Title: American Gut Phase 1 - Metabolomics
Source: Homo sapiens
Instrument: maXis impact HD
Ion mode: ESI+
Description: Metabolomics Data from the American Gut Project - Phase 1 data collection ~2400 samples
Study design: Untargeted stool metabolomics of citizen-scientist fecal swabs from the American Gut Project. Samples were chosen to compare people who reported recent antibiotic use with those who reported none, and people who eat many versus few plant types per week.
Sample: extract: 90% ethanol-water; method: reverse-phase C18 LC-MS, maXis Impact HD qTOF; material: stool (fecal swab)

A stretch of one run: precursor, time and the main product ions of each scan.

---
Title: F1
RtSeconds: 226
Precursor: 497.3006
mz_array: [215.126, 133.084, 89.059, 177.110, 479.281, 124.079, 259.151, 199.122, 155.096, 303.179, 103.040, 216.132, 221.136, 166.089]
intensity_array: [100, 64, 42, 34, 24, 23, 15, 14, 12, 12, 11, 11, 10, 9]

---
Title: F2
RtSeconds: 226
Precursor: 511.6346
mz_array: [215.126, 133.084, 89.058, 177.110, 479.286, 497.295, 199.124, 166.089, 144.076, 188.100, 124.079, 221.133, 87.043, 265.164]
intensity_array: [100, 76, 74, 55, 37, 31, 26, 26, 24, 17, 17, 16, 15, 13]

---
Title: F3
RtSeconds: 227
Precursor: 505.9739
mz_array: [133.084, 177.112, 89.057, 146.094, 155.096, 221.135, 124.079, 199.123, 210.115, 164.101, 168.105, 243.152, 117.087, 80.055]
intensity_array: [100, 89, 80, 47, 43, 39, 35, 23, 19, 19, 19, 18, 16, 15]

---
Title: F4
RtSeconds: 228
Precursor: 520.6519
mz_array: [133.084, 89.058, 177.109, 155.097, 102.065, 221.138, 87.040, 168.105, 188.107, 80.051, 199.123, 146.092, 124.081, 134.087]
intensity_array: [100, 68, 63, 41, 35, 22, 17, 16, 16, 15, 14, 14, 12, 12]

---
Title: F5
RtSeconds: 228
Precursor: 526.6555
mz_array: [133.085, 89.057, 177.110, 215.129, 221.138, 166.087, 144.076, 87.041, 188.100, 124.080, 155.097, 199.125, 243.151, 210.115]
intensity_array: [100, 72, 51, 34, 32, 21, 20, 17, 17, 16, 16, 13, 13, 12]

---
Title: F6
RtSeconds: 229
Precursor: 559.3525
mz_array: [215.126, 541.321, 559.354, 523.311, 259.153, 89.058, 303.178, 216.126, 542.331, 133.085, 197.114, 557.309, 479.285, 347.203]
intensity_array: [100, 24, 20, 18, 17, 14, 11, 11, 9, 8, 6, 6, 5, 5]

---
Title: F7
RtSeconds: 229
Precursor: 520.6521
mz_array: [133.084, 89.058, 177.112, 155.098, 80.053, 102.067, 221.138, 124.080, 232.130, 265.158, 199.123, 131.070, 111.074, 134.086]
intensity_array: [100, 97, 68, 36, 28, 27, 21, 21, 16, 12, 11, 11, 9, 9]

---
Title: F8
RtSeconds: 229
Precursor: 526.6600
mz_array: [89.058, 133.082, 177.110, 215.126, 221.138, 146.092, 199.121, 144.075, 102.066, 124.077, 155.102, 166.090, 87.042, 210.115]
intensity_array: [100, 74, 57, 49, 37, 35, 28, 28, 26, 18, 17, 16, 15, 14]

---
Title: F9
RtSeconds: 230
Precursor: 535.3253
mz_array: [133.084, 89.057, 533.255, 177.110, 221.136, 146.091, 199.123, 80.052, 124.078, 155.095, 102.063, 166.090, 243.150, 115.073]
intensity_array: [100, 64, 48, 44, 33, 31, 30, 30, 25, 19, 15, 10, 10, 9]

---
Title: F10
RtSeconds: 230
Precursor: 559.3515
mz_array: [215.126, 216.130, 541.319, 523.312, 89.058, 133.085, 259.155, 559.344, 177.109, 542.326, 557.310, 303.179, 524.314, 124.080]
intensity_array: [100, 20, 19, 18, 17, 17, 14, 13, 11, 11, 9, 9, 6, 5]

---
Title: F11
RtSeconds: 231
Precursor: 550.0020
mz_array: [133.084, 89.057, 177.110, 221.139, 155.099, 124.079, 210.116, 87.042, 166.088, 146.094, 102.062, 80.053, 243.147, 265.158]
intensity_array: [100, 90, 70, 28, 19, 15, 15, 14, 14, 13, 12, 12, 11, 11]

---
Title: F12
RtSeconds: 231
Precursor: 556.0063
mz_array: [215.127, 133.083, 177.109, 89.057, 221.140, 541.321, 199.124, 188.101, 523.314, 166.090, 259.155, 124.079, 216.129, 102.065]
intensity_array: [100, 63, 49, 41, 27, 24, 23, 22, 20, 17, 14, 13, 13, 13]

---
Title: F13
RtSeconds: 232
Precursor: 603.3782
mz_array: [215.127, 603.380, 567.340, 303.178, 216.130, 259.152, 585.347, 177.109, 586.349, 89.057, 133.084, 197.115, 568.342, 241.143]
intensity_array: [100, 20, 16, 15, 12, 11, 10, 8, 8, 8, 7, 7, 6, 6]

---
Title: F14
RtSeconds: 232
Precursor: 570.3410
mz_array: [133.084, 177.112, 89.057, 166.090, 215.126, 221.135, 102.067, 199.122, 563.010, 188.106, 232.129, 146.090, 254.146, 239.153]
intensity_array: [100, 72, 67, 24, 24, 21, 21, 19, 19, 19, 18, 15, 15, 14]

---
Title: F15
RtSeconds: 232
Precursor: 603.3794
mz_array: [215.126, 585.345, 603.379, 259.152, 89.058, 303.177, 567.337, 601.668, 216.128, 133.084, 177.110, 347.208, 568.338, 435.256]
intensity_array: [100, 17, 17, 15, 14, 11, 10, 10, 9, 8, 7, 6, 5, 4]

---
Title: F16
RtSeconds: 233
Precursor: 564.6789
mz_array: [177.112, 89.057, 133.085, 146.093, 199.127, 221.136, 155.098, 124.079, 243.157, 102.068, 397.245, 161.114, 131.068, 265.168]
intensity_array: [100, 70, 51, 29, 24, 22, 20, 17, 16, 12, 11, 10, 10, 10]

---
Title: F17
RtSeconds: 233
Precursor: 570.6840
mz_array: [133.083, 177.109, 89.058, 188.105, 210.113, 103.036, 166.084, 215.122, 155.098, 243.150, 124.079, 254.149, 221.136, 102.066]
intensity_array: [100, 79, 62, 24, 22, 21, 20, 17, 16, 15, 15, 15, 14, 13]

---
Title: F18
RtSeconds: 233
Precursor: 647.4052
mz_array: [215.127, 647.407, 303.178, 133.084, 611.367, 259.152, 216.129, 629.370, 630.383, 347.204, 89.058, 241.144, 197.116, 260.156]
intensity_array: [100, 33, 21, 16, 15, 14, 13, 12, 8, 8, 7, 7, 7, 6]

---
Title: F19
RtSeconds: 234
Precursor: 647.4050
mz_array: [215.126, 647.405, 259.152, 133.084, 629.377, 89.057, 303.177, 611.361, 197.116, 216.127, 304.183, 347.207, 630.375, 177.113]
intensity_array: [100, 36, 17, 16, 14, 11, 10, 9, 9, 9, 6, 5, 5, 5]

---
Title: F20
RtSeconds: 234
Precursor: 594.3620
mz_array: [133.084, 89.057, 177.111, 146.093, 210.113, 155.096, 168.103, 591.270, 221.138, 265.167, 266.094, 87.043, 166.081, 152.054]
intensity_array: [100, 63, 63, 25, 21, 20, 16, 13, 12, 12, 12, 11, 11, 9]

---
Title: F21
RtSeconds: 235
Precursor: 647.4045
mz_array: [215.126, 647.401, 133.083, 611.364, 629.381, 216.129, 303.182, 259.152, 241.142, 612.367, 630.387, 347.207, 197.114, 529.324]
intensity_array: [100, 24, 15, 13, 10, 10, 9, 8, 7, 6, 5, 5, 5, 5]

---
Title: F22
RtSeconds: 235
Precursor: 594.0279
mz_array: [133.084, 177.111, 89.057, 102.067, 243.146, 134.091, 232.121, 87.042, 221.141, 103.037, 210.117, 80.052, 438.237, 591.319]
intensity_array: [100, 32, 25, 23, 19, 18, 15, 14, 14, 13, 13, 13, 13, 12]

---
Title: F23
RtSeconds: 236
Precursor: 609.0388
mz_array: [89.057, 133.083, 177.112, 221.137, 607.330, 124.081, 155.094, 90.061, 188.108, 606.654, 117.090, 178.115, 232.131, 199.129]
intensity_array: [100, 94, 90, 55, 43, 33, 26, 26, 24, 23, 22, 20, 20, 19]

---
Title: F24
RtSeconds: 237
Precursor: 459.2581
mz_array: [459.257, 89.056, 102.065, 146.095, 177.111, 255.208, 205.095, 331.224, 276.161, 397.214, 398.172, 243.142, 409.201, 266.142]
intensity_array: [100, 14, 10, 7, 7, 6, 6, 6, 6, 6, 6, 5, 5, 5]

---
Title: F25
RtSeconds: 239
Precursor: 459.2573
mz_array: [459.255, 199.132, 268.146, 89.059, 200.098, 339.275, 415.790, 151.052, 164.105, 441.725, 177.115, 189.086, 183.933, 287.138]
intensity_array: [100, 8, 7, 6, 6, 6, 6, 6, 6, 6, 5, 5, 5, 5]

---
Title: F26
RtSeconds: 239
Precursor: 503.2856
mz_array: [503.284, 177.110, 89.057, 133.086, 345.145, 102.064, 188.100, 146.093, 80.053, 221.135, 111.073, 124.081, 243.152, 175.084]
intensity_array: [100, 40, 27, 22, 19, 17, 15, 15, 14, 13, 12, 12, 8, 8]

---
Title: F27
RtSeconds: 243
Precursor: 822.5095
mz_array: [215.127, 822.511, 89.059, 259.154, 303.184, 304.182, 133.082, 560.369, 756.178, 294.079, 397.997, 457.282, 189.112, 117.088]
intensity_array: [100, 88, 16, 15, 13, 13, 9, 6, 6, 6, 6, 6, 6, 6]

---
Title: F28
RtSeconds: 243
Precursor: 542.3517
mz_array: [199.132, 542.358, 89.059, 133.088, 507.320, 90.061, 331.209, 221.136, 155.103, 463.302, 80.051, 508.322, 144.075, 124.079]
intensity_array: [100, 56, 31, 26, 15, 13, 12, 12, 9, 8, 8, 7, 7, 7]

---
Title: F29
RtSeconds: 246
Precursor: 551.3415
mz_array: [199.131, 549.323, 548.312, 221.133, 89.056, 331.209, 87.042, 200.133, 177.110, 102.068, 505.803, 175.088, 213.138, 243.120]
intensity_array: [100, 28, 27, 17, 16, 15, 15, 14, 12, 12, 11, 10, 10, 10]

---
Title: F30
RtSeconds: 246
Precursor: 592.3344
mz_array: [592.336, 177.111, 89.057, 133.084, 199.130, 243.153, 124.079, 221.142, 466.231, 166.096, 589.373, 155.098, 590.260, 589.304]
intensity_array: [100, 62, 57, 42, 34, 23, 21, 19, 17, 15, 14, 14, 11, 11]

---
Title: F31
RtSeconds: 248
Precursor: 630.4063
mz_array: [199.132, 630.408, 133.084, 200.135, 89.059, 595.375, 144.075, 155.097, 113.058, 146.092, 229.138, 151.111, 613.378, 243.150]
intensity_array: [100, 94, 27, 22, 22, 18, 9, 9, 7, 7, 7, 7, 7, 7]

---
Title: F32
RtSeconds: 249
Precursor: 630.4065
mz_array: [630.406, 199.131, 89.058, 595.366, 133.083, 200.136, 177.111, 596.376, 221.141, 229.138, 364.219, 243.171, 87.042, 155.100]
intensity_array: [100, 97, 23, 21, 20, 15, 14, 9, 6, 6, 6, 5, 5, 5]

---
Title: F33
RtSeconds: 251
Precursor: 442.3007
mz_array: [143.104, 425.272, 442.300, 144.108, 426.272, 426.299, 283.173, 97.935, 133.082, 363.248, 235.107, 126.093, 268.021, 139.143]
intensity_array: [100, 22, 19, 14, 9, 7, 5, 4, 4, 4, 3, 3, 3, 3]

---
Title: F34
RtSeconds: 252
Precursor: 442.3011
mz_array: [143.105, 425.278, 442.297, 144.106, 90.061, 133.085, 89.056, 426.302, 427.283, 161.131, 283.030, 145.113, 179.111, 134.087]
intensity_array: [100, 13, 12, 9, 7, 6, 6, 4, 4, 3, 3, 3, 3, 3]

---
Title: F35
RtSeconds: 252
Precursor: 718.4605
mz_array: [199.133, 718.466, 397.242, 89.055, 200.138, 683.389, 386.130, 551.315, 553.229, 325.117, 427.272, 479.930, 287.177, 196.055]
intensity_array: [100, 77, 16, 15, 14, 14, 13, 11, 11, 11, 11, 11, 10, 10]

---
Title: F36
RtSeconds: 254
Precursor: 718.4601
mz_array: [199.133, 718.464, 200.137, 684.423, 133.083, 89.061, 427.268, 183.117, 286.192, 149.133, 415.893, 124.085, 327.228, 508.656]
intensity_array: [100, 57, 29, 18, 13, 12, 10, 10, 9, 9, 8, 8, 8, 8]

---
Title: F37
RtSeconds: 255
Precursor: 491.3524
mz_array: [430.331, 491.353, 383.299, 412.321, 431.335, 273.220, 161.130, 255.210, 472.335, 415.283, 121.062, 355.181, 173.130, 107.048]
intensity_array: [100, 38, 30, 30, 27, 21, 15, 12, 11, 10, 9, 8, 8, 8]

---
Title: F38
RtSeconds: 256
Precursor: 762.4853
mz_array: [199.132, 762.493, 133.083, 295.698, 254.143, 737.449, 95.049, 168.108, 531.303, 270.176, 385.215, 402.963, 282.070, 309.036]
intensity_array: [100, 63, 20, 11, 11, 11, 10, 9, 9, 9, 9, 9, 9, 9]

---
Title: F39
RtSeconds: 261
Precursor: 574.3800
mz_array: [143.104, 574.383, 133.084, 89.055, 294.865, 557.355, 558.346, 177.113, 144.108, 271.167, 257.815, 183.142, 117.996, 299.195]
intensity_array: [100, 71, 19, 14, 13, 10, 10, 9, 8, 8, 8, 7, 7, 6]

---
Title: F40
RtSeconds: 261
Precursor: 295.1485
mz_array: [295.149, 235.126, 153.127, 157.099, 175.108, 256.938, 117.068, 292.858, 173.015, 231.178, 226.073, 161.131, 233.112, 135.038]
intensity_array: [100, 27, 10, 8, 7, 6, 5, 5, 4, 4, 4, 4, 4, 3]

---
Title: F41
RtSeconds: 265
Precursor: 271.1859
mz_array: [271.186, 243.124, 236.248, 215.978, 216.126, 131.077, 154.084, 202.142, 245.161, 135.032, 265.057, 138.095, 265.088, 149.054]
intensity_array: [100, 11, 10, 8, 8, 8, 8, 8, 8, 7, 7, 6, 6, 6]

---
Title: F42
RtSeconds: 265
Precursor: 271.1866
mz_array: [271.185, 251.271, 187.149, 197.107, 222.938, 170.961, 142.950, 203.878]
intensity_array: [100, 9, 7, 7, 7, 7, 6, 6]

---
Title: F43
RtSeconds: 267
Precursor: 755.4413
mz_array: [755.446, 752.497, 421.688, 437.248, 466.160, 193.055, 249.112, 618.314, 347.023, 586.839, 489.652, 375.228, 167.068, 215.082]
intensity_array: [100, 15, 13, 13, 11, 10, 10, 9, 9, 9, 9, 8, 8, 8]

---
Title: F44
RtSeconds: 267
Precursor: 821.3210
mz_array: [821.320, 278.116, 619.218, 306.302, 619.978, 237.085, 590.684, 762.185, 817.355, 85.062, 155.096, 461.188, 531.547, 243.157]
intensity_array: [100, 15, 14, 12, 11, 11, 11, 11, 11, 10, 10, 10, 10, 10]

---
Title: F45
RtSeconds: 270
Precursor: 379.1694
mz_array: [379.172, 319.147, 297.168, 352.958, 361.278, 155.110, 373.858, 195.103, 377.225, 95.045, 254.941, 259.130, 172.012, 255.204]
intensity_array: [100, 20, 11, 10, 9, 9, 9, 8, 8, 8, 8, 7, 7, 7]

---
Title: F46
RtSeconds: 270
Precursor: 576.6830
mz_array: [440.218, 456.213, 250.099, 266.093, 441.232, 380.156, 466.210, 292.149, 276.117, 133.084, 102.066, 177.112, 422.207, 277.120]
intensity_array: [100, 72, 30, 29, 24, 22, 22, 22, 21, 20, 20, 20, 19, 18]

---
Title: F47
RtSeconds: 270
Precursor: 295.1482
mz_array: [295.151, 235.129, 177.130, 265.808, 126.046, 241.028, 84.959, 254.092, 257.056, 119.085, 175.113, 257.892]
intensity_array: [100, 42, 15, 13, 10, 10, 9, 8, 7, 7, 6, 5]

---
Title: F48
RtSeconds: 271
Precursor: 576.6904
mz_array: [456.221, 266.096, 292.113, 265.086, 308.147, 457.225, 440.229, 267.094, 441.210, 482.184, 133.085, 177.111, 396.156, 237.090]
intensity_array: [100, 65, 39, 37, 34, 33, 28, 22, 21, 19, 18, 18, 15, 14]

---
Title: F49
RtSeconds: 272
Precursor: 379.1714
mz_array: [379.176, 361.165, 267.065, 362.286, 241.186, 361.284, 162.062, 240.879, 178.133, 361.135, 138.054, 159.982, 320.161, 321.181]
intensity_array: [100, 11, 9, 9, 9, 8, 8, 8, 7, 7, 7, 7, 7, 7]

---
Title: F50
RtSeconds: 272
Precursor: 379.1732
mz_array: [379.175, 177.126, 321.163, 319.154, 364.135, 151.110, 113.145, 152.946, 303.022, 377.188, 197.148, 274.955, 337.040, 347.692]
intensity_array: [100, 14, 12, 12, 11, 10, 9, 8, 8, 8, 8, 8, 8, 8]

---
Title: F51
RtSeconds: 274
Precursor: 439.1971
mz_array: [439.195, 319.148, 199.111, 259.127, 379.121, 379.170, 396.698, 126.129, 153.070, 177.127, 107.047, 312.066, 93.071, 405.206]
intensity_array: [100, 15, 13, 13, 10, 10, 10, 10, 9, 9, 9, 8, 7, 7]

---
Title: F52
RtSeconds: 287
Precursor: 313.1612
mz_array: [313.159, 311.177, 95.085, 271.087, 149.065, 239.989, 123.119, 251.062, 259.196, 311.146, 267.937, 105.032, 210.926, 275.115]
intensity_array: [100, 36, 22, 18, 11, 11, 10, 9, 8, 8, 8, 8, 8, 8]

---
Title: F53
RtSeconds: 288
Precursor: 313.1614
mz_array: [313.161, 311.217, 149.054, 311.145, 247.054, 123.115, 287.077, 135.079, 255.994, 107.083, 133.098, 136.973, 131.070, 293.245]
intensity_array: [100, 13, 11, 8, 7, 6, 6, 6, 6, 6, 6, 6, 5, 5]

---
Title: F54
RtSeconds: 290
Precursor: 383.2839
mz_array: [171.136, 172.140, 365.252, 381.187, 366.253, 173.143, 89.060, 133.084]
intensity_array: [100, 13, 12, 2, 2, 2, 1, 1]

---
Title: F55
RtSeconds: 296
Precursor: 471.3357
mz_array: [171.136, 453.307, 172.140, 454.309, 133.083, 89.058, 471.335, 177.112]
intensity_array: [100, 17, 9, 5, 4, 3, 2, 2]

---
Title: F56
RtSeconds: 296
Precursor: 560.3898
mz_array: [171.136, 558.384, 541.357, 172.140, 133.084, 89.057, 542.362, 560.391, 177.110, 215.160, 303.212, 543.360]
intensity_array: [100, 39, 19, 12, 6, 5, 5, 3, 3, 1, 1, 1]

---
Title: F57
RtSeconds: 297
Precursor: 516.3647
mz_array: [171.136, 514.358, 497.331, 172.139, 498.335, 133.084, 89.058, 177.110, 516.368, 303.214, 499.340]
intensity_array: [100, 27, 21, 12, 5, 5, 4, 2, 2, 2, 1]

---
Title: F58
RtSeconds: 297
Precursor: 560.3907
mz_array: [171.136, 558.384, 541.358, 172.140, 89.057, 133.084, 542.361, 177.110, 560.394, 543.363, 303.216]
intensity_array: [100, 40, 21, 11, 6, 5, 4, 3, 2, 1, 1]

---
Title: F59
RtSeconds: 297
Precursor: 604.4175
mz_array: [171.136, 602.411, 585.386, 172.140, 133.084, 89.057, 586.388, 604.418, 177.109, 303.214, 587.393, 221.140, 215.163]
intensity_array: [100, 58, 19, 10, 6, 5, 5, 3, 2, 1, 1, 1, 1]

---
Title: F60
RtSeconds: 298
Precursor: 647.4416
mz_array: [171.136, 647.441, 629.410, 172.140, 133.084, 630.417, 89.058, 177.111, 631.416, 221.136, 215.162]
intensity_array: [100, 30, 19, 9, 8, 7, 6, 4, 2, 1, 1]

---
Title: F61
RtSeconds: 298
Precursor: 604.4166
mz_array: [171.136, 602.411, 585.384, 172.140, 133.084, 89.058, 586.389, 604.416, 177.109, 303.215, 587.396, 173.142, 215.163, 221.136]
intensity_array: [100, 56, 16, 10, 7, 6, 5, 4, 3, 1, 1, 1, 1, 1]

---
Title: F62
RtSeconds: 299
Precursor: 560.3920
mz_array: [171.136, 558.384, 541.358, 172.140, 542.362, 133.083, 89.057, 560.389, 177.111, 543.362, 215.160, 221.137]
intensity_array: [100, 45, 23, 12, 7, 5, 4, 3, 3, 1, 1, 1]

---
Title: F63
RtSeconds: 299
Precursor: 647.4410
mz_array: [171.136, 647.442, 629.410, 172.139, 89.058, 133.084, 630.411, 177.110, 215.165]
intensity_array: [100, 19, 12, 10, 8, 7, 5, 2, 1]

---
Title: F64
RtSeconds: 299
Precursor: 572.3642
mz_array: [171.136, 572.365, 555.336, 172.141, 103.038, 177.111, 89.058, 556.340, 133.082, 569.255, 570.321, 173.142, 215.159, 131.067]
intensity_array: [100, 50, 13, 10, 5, 4, 4, 4, 3, 3, 2, 2, 2, 2]

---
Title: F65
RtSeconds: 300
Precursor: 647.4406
mz_array: [171.136, 647.441, 629.413, 172.140, 133.083, 89.058, 630.413, 177.110, 173.144, 631.412, 215.164, 221.136]
intensity_array: [100, 20, 14, 10, 5, 5, 5, 3, 2, 1, 1, 1]

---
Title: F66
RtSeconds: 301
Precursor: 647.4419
mz_array: [171.136, 647.439, 629.410, 172.140, 89.058, 133.084, 630.423, 303.213, 177.108, 215.167, 507.281, 631.439, 645.415]
intensity_array: [100, 20, 12, 12, 9, 7, 4, 3, 2, 2, 1, 1, 1]

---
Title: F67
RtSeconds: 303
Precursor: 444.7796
mz_array: [171.136, 89.057, 133.081, 427.277, 127.110, 172.137, 343.136, 265.178, 166.093, 177.110, 355.233, 232.128, 335.120, 436.772]
intensity_array: [100, 15, 13, 11, 10, 9, 5, 5, 4, 4, 4, 4, 4, 4]

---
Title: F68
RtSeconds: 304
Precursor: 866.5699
mz_array: [171.137, 866.573, 89.059, 133.085, 172.137, 482.753, 850.546, 229.087, 423.300, 170.988, 328.155, 256.830, 197.083, 318.159]
intensity_array: [100, 75, 12, 12, 5, 5, 5, 5, 5, 4, 4, 4, 4, 4]

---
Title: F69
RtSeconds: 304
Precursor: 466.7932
mz_array: [171.136, 89.059, 172.136, 188.102, 133.088, 391.142, 277.002, 407.201, 251.154, 411.155, 413.152, 355.129, 373.137, 215.153]
intensity_array: [100, 13, 13, 12, 12, 11, 8, 8, 8, 6, 6, 6, 6, 6]

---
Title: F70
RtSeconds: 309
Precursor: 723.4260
mz_array: [411.249, 412.258, 133.084, 721.445, 445.219, 423.175, 413.254, 721.350, 723.434, 645.311, 204.177, 673.366, 175.132, 411.184]
intensity_array: [100, 27, 14, 11, 6, 6, 5, 5, 5, 4, 4, 4, 3, 3]

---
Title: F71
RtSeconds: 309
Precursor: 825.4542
mz_array: [437.194, 438.196, 135.081, 822.434, 199.122, 305.969, 374.198, 133.080, 673.753, 438.153, 205.201, 471.368, 181.860, 433.187]
intensity_array: [100, 43, 11, 9, 7, 7, 6, 6, 6, 6, 5, 5, 5, 5]

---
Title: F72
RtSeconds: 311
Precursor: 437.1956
mz_array: [437.196, 413.115, 424.177, 430.133, 388.162, 414.205, 435.297, 283.183, 423.176, 435.204, 220.074, 412.125, 298.248, 391.173]
intensity_array: [100, 13, 11, 10, 10, 9, 9, 9, 8, 8, 8, 8, 7, 7]

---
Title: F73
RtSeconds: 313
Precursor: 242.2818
mz_array: [242.284, 226.213, 91.062, 124.075, 177.147, 178.149, 145.022, 190.964, 225.138, 225.181, 176.023]
intensity_array: [100, 12, 11, 9, 9, 8, 7, 7, 6, 6, 5]

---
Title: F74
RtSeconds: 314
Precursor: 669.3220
mz_array: [357.146, 358.149, 343.125, 571.353, 669.312, 667.321, 489.266, 355.173, 334.940, 261.123, 387.148, 323.274, 306.675, 489.333]
intensity_array: [100, 20, 12, 12, 12, 11, 9, 9, 8, 8, 7, 7, 7, 7]

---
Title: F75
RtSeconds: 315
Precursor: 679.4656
mz_array: [679.466, 677.411, 335.159, 677.377, 357.147, 607.588, 113.131, 321.189, 330.212, 677.291, 615.752, 199.133, 609.850, 199.161]
intensity_array: [100, 16, 15, 10, 9, 7, 7, 7, 7, 6, 6, 6, 6, 5]

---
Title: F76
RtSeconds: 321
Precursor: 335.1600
mz_array: [335.162, 242.250, 263.061, 230.213, 109.101, 215.135, 196.179, 206.058, 282.065, 124.115, 196.146, 202.096, 225.056, 276.883]
intensity_array: [100, 11, 11, 9, 8, 7, 7, 6, 6, 6, 6, 6, 5, 5]

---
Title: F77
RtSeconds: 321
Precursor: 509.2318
mz_array: [509.236, 269.207, 389.195, 429.148, 449.209, 95.080, 245.223, 491.240, 500.741, 133.082, 159.112, 399.198, 405.966, 418.280]
intensity_array: [100, 16, 13, 11, 11, 10, 9, 9, 8, 8, 8, 8, 8, 8]

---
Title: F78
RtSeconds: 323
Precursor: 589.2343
mz_array: [589.233, 586.380, 185.070, 133.085, 95.082, 199.126, 513.286, 280.064, 587.387, 415.201, 566.349, 114.933, 514.330, 210.115]
intensity_array: [100, 10, 10, 7, 6, 6, 5, 5, 4, 4, 4, 4, 4, 4]

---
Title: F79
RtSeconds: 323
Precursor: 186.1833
mz_array: [186.184, 144.141, 115.574]
intensity_array: [100, 12, 7]

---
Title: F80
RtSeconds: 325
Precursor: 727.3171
mz_array: [727.320, 725.340, 667.276, 225.159, 323.257, 605.293, 140.112, 704.301, 197.140, 285.182, 608.275, 391.193, 665.315, 680.915]
intensity_array: [100, 49, 22, 21, 18, 12, 12, 12, 11, 11, 11, 10, 9, 9]

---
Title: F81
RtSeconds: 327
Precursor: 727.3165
mz_array: [725.339, 727.322, 225.163, 667.299, 425.231, 145.102, 607.281, 724.365, 133.084, 547.278, 171.135, 131.084, 485.242, 371.156]
intensity_array: [100, 94, 21, 19, 18, 18, 16, 12, 12, 12, 11, 11, 11, 10]

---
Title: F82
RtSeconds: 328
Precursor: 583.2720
mz_array: [581.293, 583.276, 523.257, 171.137, 521.269, 87.041, 463.230, 403.208, 341.204, 199.148, 343.188, 101.058, 401.231, 117.065]
intensity_array: [100, 98, 20, 19, 15, 11, 10, 9, 6, 6, 6, 6, 6, 5]

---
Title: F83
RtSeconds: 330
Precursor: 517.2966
mz_array: [517.297, 199.166, 515.361, 199.130, 119.086, 486.026, 323.255, 117.096, 147.117, 466.220, 165.125, 443.251, 120.064, 377.233]
intensity_array: [100, 17, 14, 12, 12, 10, 9, 8, 7, 7, 7, 7, 7, 6]

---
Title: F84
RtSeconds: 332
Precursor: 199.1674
mz_array: [199.165, 176.968, 114.880, 102.090, 85.100, 181.158]
intensity_array: [100, 5, 5, 5, 5, 3]

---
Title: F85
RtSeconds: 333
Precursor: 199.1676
mz_array: [199.168, 88.073, 81.070, 163.147, 146.955, 116.101, 171.007]
intensity_array: [100, 10, 4, 4, 4, 3, 3]

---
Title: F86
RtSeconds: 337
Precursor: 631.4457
mz_array: [199.168, 631.447, 613.415, 200.171, 133.084, 614.422, 89.058, 177.110, 331.251, 615.425, 201.174]
intensity_array: [100, 26, 18, 13, 6, 5, 5, 3, 2, 1, 1]

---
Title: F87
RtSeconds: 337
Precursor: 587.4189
mz_array: [199.167, 569.390, 587.419, 200.171, 89.058, 570.393, 133.083, 177.109, 331.248]
intensity_array: [100, 16, 14, 11, 5, 5, 5, 2, 1]

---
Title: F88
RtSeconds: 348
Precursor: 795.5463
mz_array: [795.551, 454.297, 793.510, 371.160, 793.968, 117.091, 215.128, 502.592, 695.486, 792.432, 269.011, 317.255, 542.308, 777.401]
intensity_array: [100, 9, 6, 5, 5, 5, 5, 5, 5, 4, 4, 4, 4, 4]

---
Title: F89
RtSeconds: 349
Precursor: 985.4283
mz_array: [985.430, 983.478, 983.434, 925.403, 133.085, 981.489, 385.173, 171.120, 625.338, 423.270, 686.319, 181.098, 217.170, 927.421]
intensity_array: [100, 41, 35, 32, 21, 20, 18, 15, 13, 11, 11, 10, 9, 8]

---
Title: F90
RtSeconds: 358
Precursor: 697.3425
mz_array: [697.345, 695.365, 635.340, 637.325, 89.057, 515.298, 577.309, 575.330, 638.333, 173.132, 694.409, 121.064, 255.212, 457.247]
intensity_array: [100, 87, 33, 31, 24, 22, 16, 15, 14, 12, 12, 12, 11, 11]

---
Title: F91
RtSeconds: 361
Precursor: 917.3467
mz_array: [577.134, 578.145, 193.047, 579.137, 171.132, 913.440, 279.166, 577.078, 499.291, 133.083, 497.293, 857.418, 279.207, 915.067]
intensity_array: [100, 23, 17, 10, 7, 7, 6, 6, 6, 6, 6, 6, 6, 6]
